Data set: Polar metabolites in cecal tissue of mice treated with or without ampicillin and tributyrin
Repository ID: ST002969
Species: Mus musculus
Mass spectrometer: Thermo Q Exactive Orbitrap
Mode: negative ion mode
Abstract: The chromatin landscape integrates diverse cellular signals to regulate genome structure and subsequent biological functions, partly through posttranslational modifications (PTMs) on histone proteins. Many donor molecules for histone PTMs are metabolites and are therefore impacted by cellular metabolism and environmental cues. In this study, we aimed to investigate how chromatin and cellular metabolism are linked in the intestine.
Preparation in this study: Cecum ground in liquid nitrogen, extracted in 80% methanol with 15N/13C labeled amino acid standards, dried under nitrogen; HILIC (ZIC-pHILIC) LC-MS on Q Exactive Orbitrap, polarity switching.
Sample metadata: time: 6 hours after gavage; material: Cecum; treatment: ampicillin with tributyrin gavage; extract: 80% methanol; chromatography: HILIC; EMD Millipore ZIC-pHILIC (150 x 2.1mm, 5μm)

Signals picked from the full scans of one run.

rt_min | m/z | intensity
13.04 | 302.101 | 8.8e6
13.04 | 242.080 | 2.8e6
13.04 | 165.040 | 2.2e6
13.10 | 387.165 | 5.8e5
13.13 | 209.067 | 1.3e6
13.16 | 130.062 | 1.1e7
13.20 | 88.041 | 2.9e7
13.23 | 367.105 | 4.3e5
13.29 | 170.997 | 8.2e5
13.32 | 290.088 | 1.4e6
13.32 | 87.045 | 6.8e5
13.32 | 101.025 | 6.4e5
13.35 | 131.035 | 6.1e5
13.35 | 207.051 | 4.6e5
13.42 | 118.051 | 1.1e7
13.42 | 106.041 | 4.5e5
13.45 | 163.025 | 9.6e5
13.45 | 103.004 | 6.7e5
13.45 | 123.061 | 5.7e5
13.45 | 74.025 | 5.3e5
13.48 | 177.040 | 4.6e5
13.49 | 474.183 | 5.1e5
13.51 | 138.020 | 5.7e5
13.55 | 191.056 | 1.2e7
13.55 | 165.040 | 2.5e6
13.55 | 401.130 | 4.7e5
13.55 | 547.188 | 6.3e5
13.58 | 149.045 | 4.0e5
13.61 | 80.917 | 1.2e6
13.61 | 78.919 | 1.1e6
13.64 | 135.030 | 6.9e6
13.64 | 245.043 | 1.7e6
13.67 | 154.062 | 2.2e6
13.80 | 167.021 | 8.4e6
13.80 | 170.833 | 3.7e6
13.80 | 168.836 | 2.4e6
13.80 | 174.829 | 8.6e5
13.80 | 111.009 | 5.1e5
13.83 | 179.056 | 1.9e7
13.83 | 236.077 | 8.5e5
13.83 | 128.010 | 6.3e5
13.83 | 377.086 | 5.4e5
13.83 | 161.046 | 4.9e5
13.83 | 283.030 | 3.8e5
13.86 | 96.970 | 9.1e6
13.86 | 191.020 | 2.5e6
13.86 | 147.030 | 1.1e6
13.86 | 117.019 | 6.4e5
13.86 | 59.014 | 6.3e5
13.86 | 292.036 | 5.7e5
13.86 | 85.030 | 5.4e5
13.87 | 466.124 | 1.5e6
13.90 | 226.996 | 8.1e6
13.90 | 173.009 | 1.6e6
13.90 | 208.986 | 1.1e6
13.90 | 99.009 | 9.7e5
13.90 | 226.012 | 6.1e5
13.90 | 71.014 | 5.7e5
13.90 | 80.975 | 5.0e5
13.90 | 142.999 | 4.3e5
13.93 | 145.014 | 1.2e6
13.93 | 391.101 | 4.1e5
13.96 | 165.019 | 9.1e5
13.96 | 308.099 | 4.7e5
13.96 | 305.045 | 4.6e5
13.97 | 480.140 | 1.1e6
13.97 | 749.081 | 5.3e5
14.00 | 874.096 | 4.2e5
14.02 | 242.034 | 5.7e5
14.05 | 197.808 | 3.7e6
14.05 | 195.811 | 2.9e6
14.05 | 199.805 | 1.9e6
14.05 | 160.842 | 9.7e5
14.05 | 162.839 | 8.6e5
14.09 | 79.957 | 2.2e6
14.09 | 167.997 | 5.6e5
14.09 | 499.052 | 1.2e6
14.09 | 624.066 | 4.8e5
14.12 | 124.007 | 1.5e8
14.12 | 145.062 | 1.7e7
14.12 | 249.022 | 6.8e6
14.12 | 125.007 | 1.3e6
14.15 | 106.041 | 1.9e6
14.15 | 127.051 | 7.8e5
14.15 | 125.004 | 5.3e5
14.15 | 72.999 | 4.1e5
14.15 | 109.041 | 3.9e5
14.40 | 165.040 | 4.5e6
14.44 | 74.025 | 5.0e5
14.47 | 131.046 | 2.9e6
14.47 | 147.030 | 1.6e6
14.47 | 113.036 | 4.2e5
14.50 | 111.009 | 3.9e5
14.63 | 299.025 | 3.9e5
14.66 | 664.118 | 2.2e6
14.66 | 462.093 | 5.1e5
14.70 | 662.102 | 4.0e6
14.70 | 540.054 | 3.8e6
14.72 | 195.051 | 1.1e7
14.72 | 214.049 | 6.1e6
14.72 | 399.095 | 1.2e6
14.75 | 104.035 | 3.3e6
14.76 | 561.112 | 5.5e5
14.78 | 174.088 | 1.1e6
14.78 | 131.083 | 5.4e5
14.79 | 766.108 | 8.8e5
14.79 | 693.120 | 4.1e5
14.81 | 346.056 | 2.1e6
14.81 | 379.069 | 9.4e5
14.81 | 106.041 | 4.9e5
14.82 | 522.088 | 6.5e5
14.82 | 461.152 | 6.3e5
14.84 | 174.017 | 7.1e5
14.91 | 115.004 | 1.1e6
14.91 | 99.009 | 5.6e5
14.91 | 653.140 | 6.9e5
14.94 | 175.025 | 3.3e7
14.94 | 359.043 | 2.2e6
14.94 | 173.009 | 7.8e5
14.94 | 201.021 | 6.1e5
14.94 | 358.046 | 6.1e5
14.94 | 142.999 | 4.8e5
14.94 | 219.015 | 4.7e5
14.97 | 106.041 | 4.6e5
15.00 | 306.076 | 1.8e7
15.01 | 613.161 | 7.9e5
15.01 | 635.143 | 4.6e5
15.13 | 110.985 | 6.3e5
15.16 | 228.064 | 1.2e6
15.16 | 168.043 | 8.4e5
15.17 | 593.144 | 8.6e5
15.20 | 545.153 | 4.1e5
15.22 | 110.985 | 1.3e6
15.22 | 78.959 | 9.0e5
15.22 | 267.072 | 5.1e5
15.26 | 286.060 | 3.4e6
15.26 | 257.078 | 4.8e5
15.26 | 166.018 | 3.9e5
15.29 | 262.057 | 1.5e6
15.29 | 161.046 | 6.9e5
15.32 | 146.046 | 6.1e7
15.32 | 128.035 | 5.5e6
15.32 | 102.056 | 2.0e6
15.32 | 152.060 | 5.3e5
15.32 | 106.041 | 5.1e5
15.33 | 488.163 | 4.9e5
15.38 | 188.056 | 1.4e6
15.38 | 111.009 | 3.9e5
15.38 | 85.030 | 3.9e5
15.42 | 87.009 | 1.4e6
15.42 | 243.062 | 1.1e6
15.45 | 147.030 | 2.3e6
15.45 | 207.051 | 5.6e5
15.45 | 650.216 | 2.9e6
15.51 | 225.062 | 3.0e6
15.51 | 179.056 | 7.0e5
15.51 | 160.062 | 3.9e5
15.51 | 628.177 | 4.1e5
15.54 | 549.167 | 7.4e6
15.54 | 503.162 | 3.5e6
15.57 | 636.200 | 4.2e6
15.57 | 695.189 | 1.1e6
15.60 | 132.030 | 1.5e7
15.60 | 88.041 | 9.7e5
15.60 | 137.041 | 7.0e5
15.60 | 240.051 | 4.2e5
15.63 | 273.007 | 3.7e6
15.67 | 533.106 | 4.5e5
15.69 | 174.041 | 5.6e6
15.73 | 675.176 | 4.7e5
15.82 | 171.006 | 4.7e6
15.92 | 173.009 | 5.4e5
15.92 | 558.065 | 2.0e6
15.92 | 495.043 | 4.1e5
15.95 | 323.029 | 4.5e5
15.98 | 298.024 | 5.0e5
16.01 | 426.022 | 5.9e5
16.05 | 357.104 | 5.5e5
16.08 | 168.991 | 4.5e5
16.08 | 259.013 | 4.2e5
16.14 | 78.959 | 6.9e6
16.14 | 210.028 | 6.5e6
16.14 | 96.970 | 4.8e6
16.14 | 192.018 | 1.3e6
16.15 | 606.075 | 1.8e7
16.15 | 632.100 | 7.7e5
16.15 | 843.136 | 4.0e5
16.17 | 133.014 | 1.0e7
16.17 | 75.009 | 5.8e5
16.20 | 117.019 | 1.2e7
16.20 | 73.029 | 1.0e6
16.20 | 112.040 | 7.1e5
16.20 | 106.041 | 4.7e5
16.23 | 242.997 | 1.2e6
16.24 | 613.140 | 2.0e6
16.30 | 103.004 | 2.7e6
16.30 | 112.052 | 9.7e5
16.30 | 59.014 | 7.8e5
16.30 | 347.040 | 4.3e5
16.33 | 140.012 | 4.2e6
16.33 | 112.040 | 8.6e5
16.36 | 147.030 | 3.9e6
16.43 | 448.113 | 1.1e6
16.46 | 193.035 | 1.4e6
16.56 | 128.010 | 4.1e5
16.62 | 145.014 | 6.3e6
16.62 | 101.025 | 3.3e6
16.62 | 135.030 | 1.5e6
16.65 | 254.982 | 1.6e6
16.68 | 84.009 | 4.2e5
16.75 | 194.946 | 2.4e6
16.75 | 176.936 | 1.6e6
16.75 | 259.022 | 9.4e5
16.75 | 314.019 | 3.9e5
16.75 | 445.053 | 1.2e6
16.75 | 601.139 | 6.6e5
16.78 | 96.970 | 1.6e7
16.78 | 78.959 | 3.1e6
16.78 | 273.007 | 4.3e5
16.79 | 503.162 | 4.0e5
16.85 | 861.169 | 4.8e5
16.88 | 763.192 | 4.6e6
16.91 | 711.220 | 6.9e6
16.91 | 665.215 | 6.4e6
16.99 | 133.014 | 9.9e7
16.99 | 115.004 | 7.5e6
17.02 | 71.014 | 1.4e6
17.02 | 275.022 | 6.5e5
17.06 | 84.009 | 4.7e5
17.15 | 505.988 | 6.5e6
17.15 | 535.037 | 6.3e5
17.25 | 565.048 | 1.5e7
17.40 | 135.030 | 4.2e6
17.40 | 207.015 | 1.0e6
17.44 | 314.019 | 1.3e6
17.47 | 223.046 | 1.3e6
17.47 | 610.166 | 5.3e5
17.53 | 152.986 | 4.5e5
17.56 | 195.992 | 1.4e6
17.56 | 124.007 | 7.4e5
17.56 | 152.002 | 4.8e5
17.60 | 259.022 | 7.9e5
17.79 | 184.986 | 1.3e6
17.79 | 191.020 | 7.3e5
17.79 | 203.020 | 3.9e5
17.82 | 209.030 | 2.9e6
17.89 | 535.085 | 1.6e6
18.15 | 166.975 | 5.4e5
18.15 | 633.127 | 4.4e5
18.24 | 611.145 | 1.6e7
18.24 | 649.101 | 1.5e6
18.24 | 687.057 | 5.6e5
18.27 | 305.069 | 1.1e6
18.27 | 88.988 | 7.5e5
18.28 | 469.204 | 9.0e5
18.33 | 173.009 | 1.7e6
18.33 | 129.019 | 1.1e6
18.33 | 85.030 | 4.4e5
18.50 | 96.960 | 3.8e6
18.53 | 128.010 | 1.2e6
18.56 | 95.986 | 5.7e5
18.69 | 128.960 | 1.9e7
18.69 | 266.872 | 6.6e5
18.72 | 191.020 | 5.6e6
18.72 | 100.965 | 1.1e6
18.72 | 123.981 | 5.1e5
18.72 | 111.009 | 4.9e5
18.72 | 116.960 | 4.8e5
18.82 | 250.898 | 5.0e5
18.92 | 234.924 | 8.8e5
19.04 | 84.991 | 9.3e6
19.04 | 56.996 | 1.5e6
19.08 | 112.986 | 6.7e7
19.11 | 248.960 | 2.2e6
19.11 | 180.973 | 1.9e6
19.11 | 220.966 | 1.1e6
19.11 | 286.937 | 1.0e6
19.11 | 288.953 | 7.3e5
19.11 | 114.990 | 5.8e5
19.14 | 113.989 | 1.5e6
19.14 | 316.948 | 8.2e5
19.17 | 152.978 | 3.5e6
19.17 | 218.950 | 3.1e6
19.17 | 190.955 | 1.3e6
19.17 | 258.942 | 9.0e5
19.20 | 100.986 | 8.3e5
19.20 | 108.007 | 5.2e5
19.23 | 145.098 | 9.1e5
19.52 | 84.009 | 4.0e5
19.59 | 173.104 | 1.1e6
19.65 | 128.010 | 1.4e6
20.58 | 116.929 | 1.7e6
20.58 | 194.906 | 5.0e5
26.46 | 178.978 | 4.4e5
26.49 | 158.979 | 4.1e5
27.06 | 82.041 | 5.1e5
28.18 | 106.041 | 2.0e6
28.18 | 107.036 | 5.5e5
28.18 | 109.041 | 3.9e5
